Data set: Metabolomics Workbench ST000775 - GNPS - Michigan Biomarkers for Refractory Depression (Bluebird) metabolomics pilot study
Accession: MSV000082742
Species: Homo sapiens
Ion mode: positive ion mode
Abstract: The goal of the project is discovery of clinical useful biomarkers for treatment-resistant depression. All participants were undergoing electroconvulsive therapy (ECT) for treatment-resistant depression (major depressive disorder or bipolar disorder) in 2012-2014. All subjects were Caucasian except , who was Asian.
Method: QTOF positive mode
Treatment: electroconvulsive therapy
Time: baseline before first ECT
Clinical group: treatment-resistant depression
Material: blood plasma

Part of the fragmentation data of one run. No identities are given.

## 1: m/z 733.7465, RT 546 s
+++, above 30% of base peak	634.6459
++, 5-30%	184.0720 / 193.0154 / 266.2851 / 616.6375 / 647.6531 / 675.6644 / 716.5798 / 716.6103 / 733.7377

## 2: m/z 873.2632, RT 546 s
+++, above 30% of base peak	195.0351 / 873.2556
++, 5-30%	59.0630
+, below 5%	116.9671 / 184.0753 / 575.4774 / 815.6815

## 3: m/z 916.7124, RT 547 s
+++, above 30% of base peak	916.7048
++, 5-30%	195.0363 / 237.0838 / 253.0898 / 881.7400
+, below 5%	821.4642 / 821.4913 / 839.4629 / 851.5079 / 881.5599

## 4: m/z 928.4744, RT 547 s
+++, above 30% of base peak	928.4774
++, 5-30%	870.4417 / 901.4674
+, below 5%	59.0628 / 577.5315 / 629.4816 / 843.4147 / 893.7127 / 911.7452 / 925.4730

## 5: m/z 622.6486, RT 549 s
+++, above 30% of base peak	622.6442
++, 5-30%	268.3009 / 282.3152 / 354.3731 / 604.6335
+, below 5%	286.3060 / 300.3272 / 340.3555 / 371.0573 / 566.4525

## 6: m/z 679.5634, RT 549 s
+++, above 30% of base peak	619.5059 / 679.5591
++, 5-30%	353.2071 / 563.4398 / 620.5116 / 637.5138 / 661.6589
+, below 5%	243.0994 / 297.1483 / 507.3836

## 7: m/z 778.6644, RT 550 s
+++, above 30% of base peak	619.5038 / 743.6191 / 778.6567
++, 5-30%	221.0466 / 473.3342 / 679.5652
+, below 5%	100.1123 / 507.3872 / 761.6202

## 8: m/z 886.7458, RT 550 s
+++, above 30% of base peak	589.4776 / 869.7157 / 886.7408
++, 5-30%	575.4952 / 587.4644 / 591.4975 / 599.4987 / 601.5222 / 613.4816 / 615.4979

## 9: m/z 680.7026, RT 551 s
+++, above 30% of base peak	369.3504 / 551.3259 / 607.3896 / 620.5079 / 663.4523 / 680.6984
++, 5-30%	59.0625 / 495.2617 / 638.5154 / 645.5648

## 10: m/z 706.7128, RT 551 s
+++, above 30% of base peak	369.3523
++, 5-30%	367.3364 / 385.3426 / 671.5760 / 671.6075 / 706.7093
+, below 5%	215.1860 / 257.2277 / 303.2333

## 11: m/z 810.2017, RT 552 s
+++, above 30% of base peak	616.1738 / 810.2005
++, 5-30%	184.0728

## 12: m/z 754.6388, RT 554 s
+++, above 30% of base peak	719.5982 / 754.6352
++, 5-30%	381.3092 / 455.3581 / 481.3640 / 523.4647 / 577.5179 / 621.5392 / 649.6766 / 719.6310

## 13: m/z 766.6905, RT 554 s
+++, above 30% of base peak	100.1144 / 184.0737 / 467.3732 / 619.5063 / 649.6365 / 667.6590 / 667.6895 / 681.6185 / 684.5377 / 764.1139

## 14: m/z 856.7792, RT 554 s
+++, above 30% of base peak	184.0731 / 545.4456 / 761.5059 / 773.5383 / 791.5494
++, 5-30%	547.4670 / 597.4871 / 599.4979 / 821.6047 / 839.6710

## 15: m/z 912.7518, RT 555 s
+++, above 30% of base peak	615.4930 / 895.7300 / 912.7464
++, 5-30%	277.2145 / 599.5018 / 601.5178 / 613.4762
+, below 5%	575.4958 / 617.5132 / 877.7025

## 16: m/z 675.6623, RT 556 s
+++, above 30% of base peak	360.3508 / 640.6237
++, 5-30%	641.6919 / 642.0660 / 642.2838 / 642.4804 / 642.6702 / 658.6367 / 675.6619
+, below 5%	638.5800

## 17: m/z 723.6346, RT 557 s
+++, above 30% of base peak	723.6388
++, 5-30%	59.0636 / 369.3519 / 370.3521 / 663.4421 / 706.5294
+, below 5%	338.2451 / 371.3543 / 608.5660 / 664.6281

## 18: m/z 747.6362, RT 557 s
+++, above 30% of base peak	747.6310
++, 5-30%	59.0628 / 88.0776 / 641.6105 / 681.6209 / 712.6288
+, below 5%	184.0728 / 360.3560 / 640.6199 / 641.6445

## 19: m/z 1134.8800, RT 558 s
+++, above 30% of base peak	1134.8842
++, 5-30%	195.0319 / 403.2402 / 421.2760 / 701.4887 / 701.5123
+, below 5%	745.6060 / 754.1470 / 806.2525 / 830.7222

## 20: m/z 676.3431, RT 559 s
+++, above 30% of base peak	641.6273
++, 5-30%	360.3517 / 361.3552 / 640.6261
+, below 5%	643.2888 / 659.6403

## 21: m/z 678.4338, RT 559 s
+++, above 30% of base peak	643.6362
++, 5-30%	361.3565 / 362.3568 / 641.6253 / 642.6364 / 660.6629

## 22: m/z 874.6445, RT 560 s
+++, above 30% of base peak	195.0364 / 217.0179 / 680.6201 / 874.6406

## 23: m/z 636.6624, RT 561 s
+++, above 30% of base peak	618.6479 / 636.6635
++, 5-30%	268.2981 / 368.3878
+, below 5%	286.3087

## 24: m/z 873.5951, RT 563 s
+++, above 30% of base peak	195.0358 / 873.5922
++, 5-30%	679.6148
+, below 5%	116.9685 / 217.0173 / 756.7213 / 856.7306

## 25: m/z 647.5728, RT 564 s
+++, above 30% of base peak	647.5717
++, 5-30%	369.3523
+, below 5%	259.0646 / 279.2312 / 359.2934 / 367.3333 / 371.2940 / 441.2915 / 453.0939 / 591.3912

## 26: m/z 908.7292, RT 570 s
+++, above 30% of base peak	908.7266
++, 5-30%	597.4836 / 599.5018 / 891.6974
+, below 5%	429.3735 / 573.4744 / 587.4586 / 601.5167 / 621.4885 / 714.6607

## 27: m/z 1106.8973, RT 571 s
+++, above 30% of base peak	369.3498 / 703.5110 / 1106.8844
+, below 5%	395.3697 / 403.2502 / 1071.8634 / 1089.8499

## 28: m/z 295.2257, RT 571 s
+++, above 30% of base peak	116.9685 / 195.0363 / 237.0834
++, 5-30%	134.9789 / 179.1415 / 277.2167 / 295.2257

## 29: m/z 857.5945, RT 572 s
+++, above 30% of base peak	195.0362 / 857.5970
+, below 5%	116.9688 / 762.5033

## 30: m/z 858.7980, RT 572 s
+++, above 30% of base peak	195.0357 / 547.4691 / 549.4871
++, 5-30%	116.9685 / 196.0390 / 575.4985 / 599.5057 / 763.5084 / 841.6890

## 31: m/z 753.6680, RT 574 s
+++, above 30% of base peak	753.6645
++, 5-30%	59.0629
+, below 5%	88.0757 / 454.3994 / 481.4221 / 510.4664 / 570.4984 / 638.5408 / 736.6313 / 751.2357

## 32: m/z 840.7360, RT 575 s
+++, above 30% of base peak	543.4391 / 545.4549 / 597.4850 / 823.6767
++, 5-30%	261.2200 / 569.4537 / 571.4682 / 595.4728 / 599.4996 / 805.6658

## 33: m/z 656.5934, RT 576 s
+++, above 30% of base peak	369.3480
++, 5-30%	309.0442 / 383.3232 / 439.3809 / 591.3688 / 621.4095
+, below 5%	271.2273 / 551.4949 / 579.3397

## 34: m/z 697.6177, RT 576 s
+++, above 30% of base peak	697.6196
++, 5-30%	59.0631 / 369.3592 / 370.3589 / 582.5379 / 680.5495
+, below 5%	311.2224 / 511.2365 / 580.5334 / 662.6784

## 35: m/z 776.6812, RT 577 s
+++, above 30% of base peak	575.4993 / 758.7336
++, 5-30%	264.2687 / 477.3940 / 479.4069 / 502.4950 / 503.4088 / 505.4241 / 519.4349 / 716.4561

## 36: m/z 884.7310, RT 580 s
+++, above 30% of base peak	575.5031 / 884.7253
++, 5-30%	573.4853 / 867.7109
+, below 5%	195.0391 / 549.4856 / 577.5264 / 597.4899 / 599.4994 / 601.5161

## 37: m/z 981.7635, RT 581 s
+++, above 30% of base peak	964.7246 / 981.7722
++, 5-30%	281.0488 / 341.0172 / 355.0706 / 503.1010 / 787.6010 / 787.6532
+, below 5%	356.0667 / 429.0849

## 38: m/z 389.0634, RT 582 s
+++, above 30% of base peak	195.0362
++, 5-30%	116.9682 / 371.0538 / 389.0616
+, below 5%	134.9791

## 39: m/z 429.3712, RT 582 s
+++, above 30% of base peak	429.3678
++, 5-30%	165.0909 / 371.0540
+, below 5%	149.0951 / 163.1119 / 191.1084 / 195.0361 / 205.1232 / 219.1373 / 383.3262

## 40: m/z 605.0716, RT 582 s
+++, above 30% of base peak	217.0166 / 411.0458

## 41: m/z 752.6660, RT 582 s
+++, above 30% of base peak	752.6701
++, 5-30%	453.3911 / 479.4077 / 481.4240 / 493.4223 / 507.4368 / 509.4531 / 521.4571 / 535.4714 / 563.5081

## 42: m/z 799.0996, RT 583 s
+++, above 30% of base peak	217.0175 / 411.0463 / 605.0734
++, 5-30%	587.0562 / 799.1017

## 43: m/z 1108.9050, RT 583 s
+++, above 30% of base peak	369.3536 / 1108.9072
++, 5-30%	705.5240 / 705.5530
+, below 5%	397.3815 / 423.2766 / 601.5242 / 871.7006 / 995.5103 / 1073.8649

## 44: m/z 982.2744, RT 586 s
+++, above 30% of base peak	982.2740
++, 5-30%	355.0700 / 429.3650 / 445.3654 / 503.1085 / 897.6917
+, below 5%	428.3753 / 788.6001 / 897.7256 / 964.7238

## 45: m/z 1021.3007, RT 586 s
+++, above 30% of base peak	1021.3011
++, 5-30%	59.0624 / 195.0354
+, below 5%	116.9679 / 821.6629 / 827.1346 / 827.7139 / 837.7682 / 961.3111 / 1003.8537

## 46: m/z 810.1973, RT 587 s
+++, above 30% of base peak	616.1718 / 810.2009
++, 5-30%	184.0730

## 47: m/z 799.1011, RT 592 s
+++, above 30% of base peak	217.0174 / 411.0441
++, 5-30%	605.0695 / 799.1016
+, below 5%	587.0591

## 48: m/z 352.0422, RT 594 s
+++, above 30% of base peak	148.8941 / 232.9817 / 292.9920 / 293.0110 / 335.2856
++, 5-30%	59.0618 / 146.8719 / 232.9991 / 292.0228 / 311.0229

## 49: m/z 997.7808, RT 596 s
+++, above 30% of base peak	429.3701
++, 5-30%	195.0355 / 196.0390 / 445.3632

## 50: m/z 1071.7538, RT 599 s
+++, above 30% of base peak	195.0359 / 1071.7472
++, 5-30%	116.9681

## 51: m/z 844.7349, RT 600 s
+++, above 30% of base peak	545.4518 / 547.4658 / 573.4816 / 599.4966 / 827.7034 / 844.7280
++, 5-30%	549.4861 / 571.4671 / 601.5120 / 809.6959

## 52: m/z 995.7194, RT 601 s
+++, above 30% of base peak	195.0355
++, 5-30%	648.4966 / 649.5187 / 650.5193 / 849.6877 / 875.7354
+, below 5%	116.9661 / 674.5072 / 978.7534

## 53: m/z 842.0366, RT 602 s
+++, above 30% of base peak	184.0748 / 454.0931 / 521.4728 / 543.4468 / 569.4481 / 571.4684 / 603.5212 / 648.1396 / 824.7758 / 824.8163

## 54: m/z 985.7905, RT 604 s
+++, above 30% of base peak	925.6824 / 985.7863
++, 5-30%	900.7089
+, below 5%	59.0624 / 195.0364 / 903.7199 / 903.7512 / 926.6870 / 927.7245 / 927.7582

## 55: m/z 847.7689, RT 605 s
+++, above 30% of base peak	548.4654 / 549.4779 / 550.4820 / 551.4932 / 552.4944 / 573.4790 / 574.4838 / 601.5089 / 602.5096 / 830.7178

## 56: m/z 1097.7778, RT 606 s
+++, above 30% of base peak	195.0358 / 903.7239 / 1097.7670
++, 5-30%	902.7256

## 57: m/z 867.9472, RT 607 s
+++, above 30% of base peak	563.7900 / 564.7990 / 565.8082 / 579.5319 / 580.5317 / 597.4826 / 611.8702
++, 5-30%	552.4942 / 612.9044 / 850.7921

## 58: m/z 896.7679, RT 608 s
+++, above 30% of base peak	597.4808 / 599.4958 / 601.5109 / 879.7328 / 896.7587
++, 5-30%	261.2206 / 263.2362 / 337.2728 / 861.7256 / 893.8898

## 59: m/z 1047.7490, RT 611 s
+++, above 30% of base peak	195.0352 / 853.7137 / 1047.7412
++, 5-30%	852.7092
+, below 5%	116.9689 / 889.7089 / 889.7337

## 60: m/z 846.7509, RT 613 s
+++, above 30% of base peak	547.4654 / 549.4807 / 573.4805 / 575.4957 / 601.5115 / 829.7199 / 846.7429
++, 5-30%	263.2364 / 603.5253 / 811.7110

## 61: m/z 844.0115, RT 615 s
+++, above 30% of base peak	250.2498 / 544.5410 / 546.5678 / 547.4577 / 786.5912 / 826.7788 / 826.8008
++, 5-30%	547.4902 / 549.4854 / 825.7017

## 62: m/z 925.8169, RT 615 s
+++, above 30% of base peak	429.3708 / 430.3747 / 602.5162 / 603.5208 / 604.5227 / 625.5080 / 626.5098 / 627.5214 / 628.5255 / 908.7603

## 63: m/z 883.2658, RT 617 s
+++, above 30% of base peak	573.4821 / 575.4946 / 577.5106 / 599.4955 / 601.5112 / 883.2695
++, 5-30%	578.8165 / 579.8156 / 855.7233 / 855.7501

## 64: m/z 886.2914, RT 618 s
+++, above 30% of base peak	581.8333 / 613.8889 / 867.8363 / 886.2852
++, 5-30%	564.4998 / 580.8311 / 589.5173 / 599.4965 / 868.8383 / 869.7459

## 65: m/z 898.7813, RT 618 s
+++, above 30% of base peak	599.4974 / 601.5121 / 603.5268 / 881.7503 / 898.7755
++, 5-30%	263.2369 / 337.2731 / 339.2888 / 603.1228 / 863.7433

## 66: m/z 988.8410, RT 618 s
+++, above 30% of base peak	903.7344 / 988.8469
++, 5-30%	906.7359 / 906.7802 / 929.6661
+, below 5%	829.6947 / 903.7943

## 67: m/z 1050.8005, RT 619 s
+++, above 30% of base peak	195.0361
++, 5-30%	116.9683 / 196.0397

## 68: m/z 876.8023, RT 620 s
+++, above 30% of base peak	576.4991 / 577.5054 / 578.5108 / 579.5150 / 580.5269 / 601.5057 / 602.5116 / 603.5157 / 859.7507
++, 5-30%	575.4919

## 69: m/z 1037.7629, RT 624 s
+++, above 30% of base peak	195.0357 / 879.7365 / 1037.7515
++, 5-30%	955.7653
+, below 5%	116.9677 / 843.6898 / 853.7449 / 855.7272 / 955.8048 / 977.7385

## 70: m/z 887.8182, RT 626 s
+++, above 30% of base peak	588.5034 / 589.5142 / 590.5187 / 599.4989 / 600.5042 / 602.5159 / 869.8453 / 870.7554
++, 5-30%	587.4993 / 592.5352

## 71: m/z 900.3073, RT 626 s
+++, above 30% of base peak	601.5157 / 603.5308
++, 5-30%	577.5121 / 578.5198 / 579.5234 / 600.5006 / 626.5170 / 883.7650
+, below 5%	882.7538

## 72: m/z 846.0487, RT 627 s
+++, above 30% of base peak	546.5621 / 548.4779 / 828.8409
++, 5-30%	252.2671 / 547.4673 / 548.5706 / 549.4756 / 573.4804 / 574.5690 / 600.4873

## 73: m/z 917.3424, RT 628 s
+++, above 30% of base peak	612.8807 / 613.8872 / 917.3370
++, 5-30%	611.8773 / 614.8946
+, below 5%	610.9001 / 914.3909

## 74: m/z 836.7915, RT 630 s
+++, above 30% of base peak	537.4857 / 563.5010 / 577.5165
++, 5-30%	549.4847 / 551.5020 / 565.5160 / 591.5286

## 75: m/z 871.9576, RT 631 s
+++, above 30% of base peak	572.5689 / 574.5876 / 600.6033 / 854.8189
++, 5-30%	573.4964 / 574.4868 / 576.5041 / 598.4893 / 599.4987 / 600.5064

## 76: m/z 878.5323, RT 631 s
+++, above 30% of base peak	577.5055 / 578.5121 / 579.5178 / 580.5270 / 581.5279 / 603.5225 / 604.5250 / 605.5256
++, 5-30%	576.5052 / 861.7675

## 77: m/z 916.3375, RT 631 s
+++, above 30% of base peak	611.8753 / 612.8818 / 613.8888 / 916.3313
++, 5-30%	610.8717 / 614.8925

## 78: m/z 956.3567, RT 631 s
+++, above 30% of base peak	956.3554
++, 5-30%	59.0628 / 611.8749 / 612.8800
+, below 5%	100.1134 / 610.8724 / 613.8853 / 625.5177 / 953.2493 / 953.7469

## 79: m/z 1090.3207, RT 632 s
+++, above 30% of base peak	195.0351 / 1090.3213
++, 5-30%	874.7928 / 879.7410 / 931.7438 / 932.7897
+, below 5%	196.0410 / 918.3351

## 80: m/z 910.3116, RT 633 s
+++, above 30% of base peak	605.8369 / 606.8486 / 607.8497 / 608.8604 / 905.7510
++, 5-30%	609.8598 / 610.8694 / 611.8607 / 621.4830 / 625.5202

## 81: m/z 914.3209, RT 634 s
+++, above 30% of base peak	610.8688 / 914.3232
++, 5-30%	609.8640 / 611.8747 / 612.8815 / 613.8897 / 615.5284 / 617.5486
+, below 5%	601.5189 / 895.8715

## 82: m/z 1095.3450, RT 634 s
+++, above 30% of base peak	195.0366 / 1095.3513
++, 5-30%	116.9682 / 931.7944
+, below 5%	901.6862 / 1030.8177

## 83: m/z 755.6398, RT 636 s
+++, above 30% of base peak	755.6368
++, 5-30%	59.0629 / 695.5618 / 696.5722 / 738.6121
+, below 5%	369.3521 / 509.4536 / 510.4548 / 524.4773 / 670.5406

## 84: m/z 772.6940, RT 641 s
+++, above 30% of base peak	100.1131 / 772.6927
++, 5-30%	184.0720 / 343.1944 / 344.1990
+, below 5%	369.3563 / 370.3505

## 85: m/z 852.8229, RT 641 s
+++, above 30% of base peak	552.5061 / 553.5084 / 578.5215 / 579.5250
++, 5-30%	551.5005 / 577.5167 / 607.5583
+, below 5%	550.4894

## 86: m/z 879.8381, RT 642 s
+++, above 30% of base peak	578.5200 / 579.5239 / 580.5275 / 604.5371 / 605.5405 / 606.5428
++, 5-30%	577.5137 / 581.5378 / 582.5410 / 862.7739

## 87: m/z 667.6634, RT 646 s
+++, above 30% of base peak	369.3506 / 370.3543
+, below 5%	147.1176 / 161.1330

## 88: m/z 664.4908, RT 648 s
+++, above 30% of base peak	369.3510
++, 5-30%	496.2672 / 608.3990 / 647.5518
+, below 5%	552.3389

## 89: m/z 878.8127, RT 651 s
+++, above 30% of base peak	577.5146 / 579.5297 / 605.5455 / 878.8089
++, 5-30%	551.5018 / 861.7886 / 875.9932
+, below 5%	265.2528

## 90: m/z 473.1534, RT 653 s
+++, above 30% of base peak	195.0357 / 237.0827
++, 5-30%	116.9677 / 279.0923 / 473.1585

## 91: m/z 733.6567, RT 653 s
+++, above 30% of base peak	59.0625 / 733.6509
++, 5-30%	184.0757 / 410.3846 / 616.1609 / 697.6060
+, below 5%	192.9811 / 458.0821 / 673.9630 / 674.5928

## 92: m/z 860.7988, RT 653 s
+++, above 30% of base peak	563.5346 / 587.5368 / 860.7899
++, 5-30%	561.5190 / 565.5561 / 575.5006 / 589.5459 / 601.5191 / 843.7797
+, below 5%	573.4880

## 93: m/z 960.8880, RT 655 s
+++, above 30% of base peak	737.6428 / 943.8101
++, 5-30%	415.3565 / 645.5223 / 673.5147
+, below 5%	100.1122

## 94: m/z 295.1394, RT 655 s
+++, above 30% of base peak	116.9687 / 195.0363 / 237.0840
++, 5-30%	134.9799

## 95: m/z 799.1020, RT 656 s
+++, above 30% of base peak	217.0179 / 411.0464
++, 5-30%	605.0737 / 799.0970

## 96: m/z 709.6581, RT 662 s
+++, above 30% of base peak	59.0631 / 709.6577
++, 5-30%	700.9269
+, below 5%	89.0587 / 133.0874 / 175.1001 / 195.0455 / 237.0789 / 427.3530 / 594.5333

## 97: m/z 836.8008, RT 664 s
+++, above 30% of base peak	537.5206 / 563.5336
++, 5-30%	565.5441 / 577.5171 / 819.7717
+, below 5%	549.4766 / 551.4978

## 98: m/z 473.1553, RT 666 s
+++, above 30% of base peak	195.0364 / 237.0832
++, 5-30%	116.9690 / 279.0949 / 473.1574

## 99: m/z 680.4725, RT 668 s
+++, above 30% of base peak	663.4482
++, 5-30%	495.2619 / 551.3259 / 607.3878 / 680.4736
+, below 5%	383.3658 / 439.2023

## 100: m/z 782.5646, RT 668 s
+++, above 30% of base peak	782.5624
++, 5-30%	184.0732 / 523.4740
+, below 5%	395.0693 / 509.4604 / 537.4845 / 551.5128 / 723.5003 / 747.6281 / 780.0697
